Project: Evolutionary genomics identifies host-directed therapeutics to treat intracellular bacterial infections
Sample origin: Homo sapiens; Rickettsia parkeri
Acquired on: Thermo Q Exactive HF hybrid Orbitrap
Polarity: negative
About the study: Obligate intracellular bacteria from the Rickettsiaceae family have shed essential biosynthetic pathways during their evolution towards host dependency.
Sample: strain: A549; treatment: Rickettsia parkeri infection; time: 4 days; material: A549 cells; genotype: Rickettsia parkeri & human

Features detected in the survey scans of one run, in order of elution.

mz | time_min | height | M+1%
78.959 | 10.24 | 4.4e5 | -
282.962 | 10.24 | 2.1e5 | -
166.975 | 10.24 | 1.0e5 | -
126.905 | 10.25 | 9.3e5 | -
402.995 | 10.25 | 5.3e5 | 10
370.979 | 10.25 | 5.1e5 | 8
604.070 | 10.25 | 3.1e5 | 18
360.971 | 10.25 | 2.6e5 | -
406.964 | 10.25 | 2.3e5 | -
308.978 | 10.25 | 1.6e5 | -
84.748 | 10.25 | 1.4e5 | -
111.009 | 10.25 | 1.2e5 | -
524.982 | 10.25 | 1.2e5 | -
84.749 | 10.25 | 1.1e5 | -
64.338 | 10.26 | 5.4e5 | -
144.757 | 10.26 | 3.1e5 | -
144.761 | 10.26 | 2.5e5 | -
469.993 | 10.26 | 1.7e5 | 41
64.449 | 10.26 | 1.4e5 | -
369.590 | 10.26 | 1.2e5 | 24
282.953 | 10.26 | 1.0e5 | -
590.012 | 10.27 | 2.8e5 | 37
578.763 | 10.27 | 2.4e5 | 18
579.280 | 10.27 | 2.1e5 | 16
529.107 | 10.27 | 2.0e5 | -
300.495 | 10.27 | 1.6e5 | -
632.947 | 10.27 | 1.3e5 | -
64.337 | 10.27 | 8.8e5 | -
315.969 | 10.27 | 1.6e5 | 24
605.986 | 10.27 | 1.0e5 | 41
299.994 | 10.28 | 5.0e5 | -
601.000 | 10.28 | 2.7e5 | 39
348.983 | 10.28 | 1.6e5 | 26
402.011 | 10.29 | 1.3e5 | -
300.994 | 10.29 | 9.9e4 | -
272.959 | 10.30 | 1.4e5 | 28
117.019 | 10.30 | 1.2e5 | -
90.988 | 10.31 | 2.2e5 | -
78.959 | 10.31 | 3.7e5 | -
126.905 | 10.32 | 8.0e5 | -
78.959 | 10.33 | 3.6e5 | -
423.030 | 10.35 | 1.1e5 | -
368.999 | 10.35 | 9.2e4 | -
529.108 | 10.36 | 1.9e5 | 18
638.031 | 10.36 | 1.4e5 | -
126.905 | 10.39 | 8.2e5 | -
78.959 | 10.39 | 3.7e5 | -
442.017 | 10.39 | 1.7e5 | -
146.939 | 10.39 | 7.1e5 | -
436.966 | 10.42 | 1.2e5 | -
61.988 | 10.43 | 5.6e5 | -
102.949 | 10.43 | 1.4e5 | -
126.905 | 10.47 | 7.8e5 | -
547.957 | 10.47 | 1.6e5 | -
78.959 | 10.48 | 3.3e5 | -
361.433 | 10.48 | 9.4e4 | -
61.988 | 10.51 | 5.5e5 | -
126.905 | 10.54 | 7.7e5 | -
226.928 | 10.54 | 1.4e5 | -
146.961 | 10.54 | 1.0e5 | -
61.988 | 10.58 | 4.8e5 | -
78.959 | 10.58 | 2.7e5 | -
126.905 | 10.59 | 7.8e5 | -
558.900 | 10.63 | 2.5e5 | -
126.905 | 10.64 | 7.9e5 | -
61.988 | 10.65 | 4.9e5 | -
505.989 | 10.65 | 9.9e4 | -
78.959 | 10.66 | 2.6e5 | -
535.873 | 10.66 | 1.5e5 | -
91.020 | 10.67 | 1.9e5 | -
604.906 | 10.69 | 5.1e5 | -
576.911 | 10.69 | 2.6e5 | -
301.949 | 10.69 | 1.3e5 | 20
547.387 | 10.69 | 1.1e5 | 14
290.436 | 10.70 | 3.5e5 | 18
581.879 | 10.70 | 2.5e5 | 16
78.959 | 10.74 | 2.6e5 | -
575.630 | 10.75 | 2.0e5 | 38
126.905 | 10.77 | 8.2e5 | -
146.939 | 10.77 | 8.2e5 | -
61.988 | 10.77 | 6.1e5 | -
78.959 | 10.77 | 2.7e5 | -
401.917 | 10.77 | 2.7e5 | -
597.152 | 10.77 | 2.3e5 | 43
400.418 | 10.77 | 1.5e5 | -
87.009 | 10.78 | 3.0e5 | 5
126.905 | 10.78 | 8.0e5 | -
61.988 | 10.80 | 5.9e5 | -
126.905 | 10.80 | 8.3e5 | -
390.403 | 10.84 | 1.2e5 | 37
126.905 | 10.85 | 8.5e5 | -
61.988 | 10.85 | 5.7e5 | -
87.009 | 10.85 | 3.2e5 | -
389.902 | 10.86 | 5.8e5 | 8
78.959 | 10.86 | 2.5e5 | -
574.895 | 10.86 | 9.4e4 | -
61.988 | 10.87 | 6.6e5 | -
90.988 | 10.90 | 2.0e5 | -
389.410 | 10.92 | 1.3e5 | -
126.905 | 10.92 | 8.4e5 | -
87.009 | 10.93 | 3.1e5 | -
78.959 | 10.93 | 2.6e5 | -
409.413 | 10.93 | 2.1e5 | 27
90.989 | 10.97 | 1.7e5 | -
146.939 | 10.98 | 9.1e5 | -
126.905 | 10.98 | 7.8e5 | -
61.988 | 10.98 | 6.1e5 | -
78.959 | 10.99 | 2.5e5 | -
90.987 | 11.00 | 2.0e5 | -
61.988 | 11.01 | 5.9e5 | -
240.914 | 11.01 | 1.4e5 | -
146.939 | 11.05 | 9.1e5 | -
126.905 | 11.05 | 8.3e5 | -
61.988 | 11.05 | 7.3e5 | -
132.868 | 11.05 | 2.6e5 | -
78.959 | 11.08 | 2.5e5 | -
61.988 | 11.08 | 7.7e5 | -
146.939 | 11.08 | 8.9e5 | -
126.905 | 11.08 | 8.7e5 | -
87.009 | 11.08 | 3.5e5 | -
146.939 | 11.10 | 9.3e5 | -
61.988 | 11.11 | 8.4e5 | -
87.009 | 11.12 | 3.4e5 | -
89.025 | 11.13 | 1.1e6 | -
87.009 | 11.15 | 3.3e5 | -
61.988 | 11.16 | 8.4e5 | -
146.939 | 11.16 | 9.8e5 | -
90.987 | 11.19 | 1.9e5 | -
61.988 | 11.20 | 8.4e5 | -
87.009 | 11.21 | 3.1e5 | -
87.009 | 11.22 | 3.4e5 | -
78.959 | 11.22 | 2.2e5 | -
102.949 | 11.22 | 2.0e5 | -
126.905 | 11.23 | 8.4e5 | -
146.939 | 11.27 | 1.1e6 | -
87.009 | 11.27 | 4.0e5 | -
78.959 | 11.29 | 2.5e5 | -
61.988 | 11.29 | 8.8e5 | -
126.905 | 11.30 | 8.7e5 | -
133.014 | 11.31 | 9.3e4 | -
132.868 | 11.31 | 3.8e5 | -
126.905 | 11.36 | 8.6e5 | -
87.009 | 11.37 | 3.9e5 | -
61.988 | 11.38 | 9.0e5 | -
102.949 | 11.38 | 2.2e5 | -
146.939 | 11.39 | 1.1e6 | -
126.905 | 11.39 | 9.4e5 | -
61.988 | 11.40 | 8.2e5 | -
132.868 | 11.41 | 4.7e5 | -
91.005 | 11.42 | 2.1e5 | -
78.959 | 11.43 | 2.3e5 | -
87.009 | 11.44 | 3.6e5 | -
91.020 | 11.45 | 2.1e5 | -
61.988 | 11.45 | 9.5e5 | -
87.009 | 11.45 | 3.8e5 | -
126.905 | 11.48 | 8.9e5 | -
87.009 | 11.48 | 3.6e5 | -
102.949 | 11.50 | 2.1e5 | -
61.988 | 11.50 | 9.6e5 | -
61.988 | 11.52 | 9.9e5 | -
61.988 | 11.56 | 1.0e6 | -
126.905 | 11.56 | 8.8e5 | -
87.009 | 11.56 | 4.0e5 | -
126.905 | 11.58 | 8.5e5 | -
126.905 | 11.59 | 9.1e5 | -
162.839 | 11.59 | 4.2e5 | -
160.842 | 11.59 | 4.1e5 | -
87.009 | 11.59 | 4.0e5 | -
164.836 | 11.59 | 1.2e5 | -
61.988 | 11.60 | 9.3e5 | -
78.959 | 11.60 | 2.5e5 | -
90.987 | 11.62 | 1.9e5 | -
61.988 | 11.63 | 8.9e5 | -
126.905 | 11.64 | 9.0e5 | -
91.020 | 11.64 | 1.7e5 | -
91.019 | 11.66 | 2.1e5 | -
126.905 | 11.66 | 8.9e5 | -
152.978 | 11.68 | 3.2e5 | -
61.988 | 11.69 | 8.8e5 | -
206.973 | 11.69 | 4.5e5 | -
126.905 | 11.71 | 9.2e5 | -
87.009 | 11.71 | 3.9e5 | -
91.006 | 11.73 | 2.4e5 | -
102.949 | 11.73 | 2.5e5 | -
91.019 | 11.73 | 2.0e5 | -
90.988 | 11.74 | 2.0e5 | -
126.905 | 11.76 | 8.4e5 | -
78.959 | 11.78 | 1.9e5 | -
126.905 | 11.79 | 8.8e5 | -
87.009 | 11.81 | 4.0e5 | -
78.959 | 11.81 | 2.0e5 | -
126.905 | 11.85 | 9.0e5 | -
61.988 | 11.85 | 9.0e5 | -
87.009 | 11.85 | 4.1e5 | -
90.988 | 11.85 | 2.0e5 | -
126.905 | 11.87 | 9.2e5 | -
78.959 | 11.88 | 2.1e5 | -
87.009 | 11.88 | 4.4e5 | -
78.959 | 11.91 | 2.0e5 | -
61.988 | 11.93 | 8.9e5 | -
87.009 | 11.94 | 3.9e5 | -
78.959 | 11.94 | 1.9e5 | -
87.009 | 11.96 | 4.0e5 | -
61.988 | 11.96 | 9.4e5 | -
126.905 | 11.97 | 9.9e5 | -
126.905 | 11.98 | 9.1e5 | -
146.939 | 11.98 | 1.0e6 | -
146.939 | 12.01 | 9.7e5 | -
91.020 | 12.01 | 1.3e5 | -
